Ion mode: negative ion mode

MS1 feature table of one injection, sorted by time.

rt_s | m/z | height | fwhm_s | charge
448 | 165.054 | 1.6e5 | 24 | -
449 | 818.131 | 1.6e6 | 11 | 1
449 | 492.123 | 9.2e5 | 11 | 1
449 | 175.060 | 7.6e5 | 29 | -
449 | 943.144 | 7.2e5 | 8 | -
449 | 241.011 | 5.0e5 | 21 | -
449 | 145.097 | 4.5e5 | 29 | -
449 | 233.065 | 3.7e5 | 45 | -
449 | 77.013 | 2.5e5 | 19 | -
449 | 188.103 | 2.1e5 | 11 | -
451 | 346.032 | 1.5e6 | 19 | -
451 | 808.168 | 5.5e5 | 13 | 1
451 | 199.107 | 3.7e5 | 15 | -
451 | 483.076 | 2.5e5 | 13 | -
451 | 130.057 | 2.5e5 | 24 | -
451 | 261.016 | 2.2e5 | 26 | -
451 | 141.054 | 1.7e5 | 15 | -
451 | 275.069 | 1.7e5 | 17 | -
453 | 113.034 | 3.8e5 | 20 | -
453 | 150.000 | 3.5e5 | 19 | -
453 | 253.056 | 3.5e5 | 29 | -
453 | 495.041 | 3.2e5 | 26 | -
453 | 293.175 | 2.6e5 | 24 | -
453 | 113.059 | 2.4e5 | 160 | -
453 | 180.017 | 1.9e5 | 29 | -
453 | 73.679 | 1.5e5 | 17 | -
455 | 78.957 | 1.1e6 | 11 | -
455 | 202.071 | 7.5e5 | 17 | -
455 | 195.029 | 6.6e5 | 17 | -
455 | 376.100 | 5.7e5 | 26 | -
455 | 114.018 | 4.4e5 | 27 | -
455 | 231.050 | 3.5e5 | 31 | -
455 | 246.097 | 2.6e5 | 13 | -
455 | 183.101 | 2.3e5 | 18 | -
455 | 145.085 | 2.0e5 | 22 | -
457 | 346.037 | 1.2e6 | 15 | -
457 | 73.568 | 7.0e5 | 19 | -
457 | 86.514 | 4.6e5 | 19 | -
457 | 266.087 | 4.3e5 | 21 | -
457 | 77.014 | 4.1e5 | 13 | -
457 | 538.117 | 2.9e5 | 15 | -
457 | 211.000 | 2.9e5 | 15 | -
457 | 177.004 | 2.1e5 | 28 | -
457 | 318.037 | 1.7e5 | 11 | -
457 | 346.228 | 1.7e5 | 15 | -
457 | 96.965 | 1.6e5 | 15 | -
459 | 633.120 | 1.7e6 | 20 | 1
459 | 86.023 | 1.5e6 | 306 | -
459 | 542.112 | 8.3e5 | 17 | 1
459 | 346.026 | 5.5e5 | 18 | -
459 | 368.036 | 4.6e5 | 15 | -
459 | 949.165 | 3.0e5 | 13 | -
459 | 255.123 | 2.4e5 | 146 | -
459 | 210.032 | 2.0e5 | 22 | -
459 | 158.044 | 1.7e5 | 17 | -
459 | 275.076 | 1.6e5 | 15 | -
459 | 237.025 | 1.3e5 | 13 | -
461 | 196.027 | 5.4e5 | 20 | -
461 | 349.041 | 4.9e5 | 29 | -
461 | 270.064 | 4.2e5 | 20 | -
461 | 288.027 | 2.0e5 | 22 | -
461 | 93.033 | 1.9e5 | 22 | -
461 | 239.031 | 1.6e5 | 13 | -
461 | 299.099 | 1.4e5 | 11 | -
461 | 305.043 | 1.3e5 | 11 | -
463 | 561.109 | 4.9e5 | 9 | -
463 | 671.153 | 2.1e5 | 8 | -
463 | 144.019 | 2.0e5 | 22 | -
463 | 109.940 | 1.8e5 | 82 | -
463 | 448.137 | 1.8e5 | 15 | -
463 | 332.074 | 1.5e5 | 16 | -
463 | 217.107 | 1.3e5 | 15 | -
464 | 653.137 | 1.3e6 | 11 | 1
464 | 766.104 | 1.1e6 | 16 | 1
464 | 249.054 | 8.9e5 | 20 | -
464 | 201.039 | 8.5e5 | 27 | -
464 | 399.093 | 5.3e5 | 20 | -
464 | 462.153 | 4.0e5 | 17 | -
464 | 226.036 | 4.0e5 | 75 | -
464 | 254.697 | 3.4e5 | 13 | -
464 | 230.031 | 3.3e5 | 47 | -
464 | 611.158 | 2.9e5 | 16 | -
464 | 264.108 | 2.5e5 | 17 | -
464 | 391.108 | 1.9e5 | 11 | -
464 | 97.028 | 1.8e5 | 16 | -
464 | 507.120 | 1.8e5 | 16 | -
464 | 163.025 | 1.6e5 | 22 | -
464 | 140.070 | 1.5e5 | 20 | -
466 | 166.053 | 1.7e6 | 41 | -
466 | 245.077 | 6.9e5 | 14 | -
466 | 302.098 | 6.6e5 | 18 | -
466 | 345.057 | 3.9e5 | 14 | -
466 | 295.059 | 3.3e5 | 20 | -
466 | 247.081 | 2.1e5 | 16 | -
466 | 150.033 | 2.1e5 | 11 | -
466 | 216.052 | 2.1e5 | 14 | -
466 | 217.082 | 1.8e5 | 7 | -
466 | 225.043 | 1.8e5 | 14 | -
466 | 101.034 | 1.4e5 | 22 | -
468 | 203.055 | 6.1e5 | 16 | -
468 | 431.089 | 4.6e5 | 18 | -
468 | 307.113 | 3.5e5 | 36 | -
468 | 261.061 | 2.7e5 | 22 | -
468 | 328.057 | 2.4e5 | 18 | -
468 | 309.067 | 2.3e5 | 16 | -
468 | 100.986 | 2.2e5 | 18 | -
468 | 184.014 | 2.0e5 | 26 | -
468 | 299.258 | 1.9e5 | 29 | -
468 | 186.112 | 1.4e5 | 9 | -
468 | 215.019 | 1.3e5 | 11 | -
470 | 289.069 | 1.4e6 | 26 | 1
470 | 573.125 | 8.2e5 | 22 | 1
470 | 613.157 | 7.1e5 | 14 | -
470 | 111.007 | 3.6e5 | 20 | -
470 | 150.000 | 3.1e5 | 83 | -
470 | 423.081 | 2.7e5 | 14 | -
470 | 186.012 | 2.2e5 | 102 | -
470 | 76.519 | 2.0e5 | 12 | -
470 | 143.044 | 1.9e5 | 18 | -
470 | 102.018 | 1.8e5 | 93 | -
470 | 339.037 | 1.7e5 | 12 | -
470 | 281.042 | 1.4e5 | 9 | -
472 | 324.092 | 1.5e6 | 20 | 1
472 | 555.061 | 5.8e5 | 16 | -
472 | 306.093 | 5.0e5 | 14 | -
472 | 79.955 | 3.9e5 | 20 | -
472 | 250.092 | 3.5e5 | 14 | -
472 | 197.080 | 1.8e5 | 12 | -
472 | 153.091 | 1.8e5 | 35 | -
472 | 163.013 | 1.8e5 | 58 | -
472 | 72.007 | 1.7e5 | 27 | -
472 | 216.557 | 1.4e5 | 16 | -
473 | 188.063 | 8.6e5 | 11 | -
473 | 521.130 | 7.7e5 | 14 | -
473 | 236.022 | 6.9e5 | 18 | -
473 | 99.044 | 4.7e5 | 20 | -
473 | 437.132 | 4.2e5 | 17 | -
473 | 210.004 | 3.1e5 | 100 | -
473 | 139.937 | 2.6e5 | 75 | -
473 | 403.110 | 2.2e5 | 11 | -
473 | 117.073 | 2.2e5 | 71 | -
473 | 257.102 | 1.9e5 | 128 | -
473 | 475.121 | 1.8e5 | 11 | -
473 | 183.065 | 1.3e5 | 14 | -
475 | 173.055 | 1.7e6 | 20 | -
475 | 191.065 | 1.7e6 | 18 | -
475 | 127.038 | 1.6e6 | 37 | -
475 | 129.037 | 1.5e6 | 7 | 1
475 | 149.054 | 1.2e6 | 7 | -
475 | 377.119 | 6.3e5 | 11 | -
475 | 313.070 | 4.3e5 | 26 | -
475 | 306.057 | 4.2e5 | 18 | -
475 | 191.059 | 3.7e5 | 20 | -
475 | 501.113 | 3.1e5 | 14 | -
475 | 164.070 | 2.5e5 | 63 | -
475 | 238.037 | 2.4e5 | 16 | -
475 | 181.027 | 1.4e5 | 33 | -
475 | 71.515 | 1.4e5 | 13 | -
477 | 175.084 | 7.8e5 | 17 | -
477 | 129.018 | 7.5e5 | 17 | -
477 | 721.187 | 4.8e5 | 18 | -
477 | 80.964 | 4.2e5 | 67 | -
477 | 267.026 | 4.0e5 | 40 | -
477 | 146.025 | 3.4e5 | 23 | -
477 | 286.042 | 3.4e5 | 20 | -
477 | 224.033 | 3.3e5 | 35 | -
477 | 168.004 | 3.1e5 | 44 | -
477 | 289.058 | 3.1e5 | 26 | -
477 | 135.044 | 3.1e5 | 90 | -
477 | 357.132 | 3.0e5 | 15 | -
477 | 614.157 | 3.0e5 | 12 | -
477 | 132.019 | 3.0e5 | 73 | -
477 | 102.026 | 2.3e5 | 77 | -
477 | 146.018 | 2.1e5 | 18 | -
477 | 96.008 | 1.9e5 | 22 | -
477 | 160.510 | 1.8e5 | 13 | -
477 | 575.130 | 1.7e5 | 16 | -
479 | 98.023 | 5.5e5 | 158 | -
479 | 321.140 | 4.2e5 | 13 | -
479 | 722.190 | 3.7e5 | 14 | -
479 | 293.098 | 3.1e5 | 13 | -
479 | 132.078 | 3.0e5 | 18 | -
479 | 337.043 | 2.9e5 | 13 | -
479 | 325.021 | 2.0e5 | 27 | -
479 | 155.070 | 2.0e5 | 182 | -
479 | 489.140 | 2.0e5 | 15 | -
479 | 229.107 | 1.6e5 | 24 | -
479 | 123.018 | 1.1e5 | 31 | -
481 | 146.049 | 1.2e6 | 22 | -
481 | 682.125 | 1.0e6 | 17 | 1
481 | 188.046 | 9.8e5 | 11 | -
481 | 103.058 | 8.7e5 | 18 | -
481 | 103.052 | 8.0e5 | 18 | -
481 | 219.050 | 7.4e5 | 42 | -
481 | 335.073 | 4.9e5 | 15 | -
481 | 222.052 | 3.5e5 | 24 | -
481 | 253.049 | 3.3e5 | 20 | -
481 | 131.070 | 3.0e5 | 28 | -
481 | 327.232 | 2.6e5 | 51 | -
481 | 476.162 | 2.4e5 | 13 | -
